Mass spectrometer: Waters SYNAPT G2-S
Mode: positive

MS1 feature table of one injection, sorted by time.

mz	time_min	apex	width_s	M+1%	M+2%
337.091	10.83	4.9e2	4	-	-
429.108	10.83	4.0e2	10	-	-
685.171	10.84	8.3e2	10	-	-
319.321	10.84	5.4e2	4	-	-
233.077	10.86	5.3e2	14	-	-
257.190	10.86	5.8e2	3	-	-
429.104	10.86	4.9e2	7	-	-
428.835	10.86	3.9e2	3	-	-
350.105	10.87	4.5e2	3	-	-
907.217	10.88	4.2e2	2	-	-
237.052	10.88	7.2e2	4	-	-
239.015	10.88	4.3e2	1	-	-
280.115	10.88	4.1e2	3	-	-
447.113	10.88	3.9e2	3	-	-
156.959	10.89	4.3e2	3	-	-
252.028	10.89	3.8e2	3	-	-
237.058	10.90	4.0e2	2	-	-
300.731	10.90	4.4e2	4	-	-
610.157	10.91	7.0e2	10	49	-
252.027	10.92	4.4e2	9	-	-
445.077	10.93	4.1e2	3	-	-
321.235	10.93	5.4e2	2	-	-
161.047	10.93	4.4e2	4	-	-
361.355	10.93	4.3e2	4	-	-
263.052	10.93	3.8e2	3	-	-
343.274	10.94	7.2e2	3	-	-
132.015	10.94	4.6e2	7	-	-
322.251	10.94	4.2e2	4	-	-
194.971	10.95	6.2e2	5	-	-
834.199	10.97	5.7e2	7	-	-
418.052	10.97	3.7e2	13	-	-
237.054	11.01	8.4e2	5	-	-
300.229	11.01	6.9e2	8	-	-
470.323	11.01	3.7e2	6	-	-
299.718	11.02	5.1e2	5	-	-
313.028	11.02	4.3e2	7	-	-
343.259	11.04	4.4e2	5	-	-
407.314	11.04	4.0e2	7	-	-
137.004	11.05	4.6e2	12	-	-
362.357	11.06	6.0e2	5	-	-
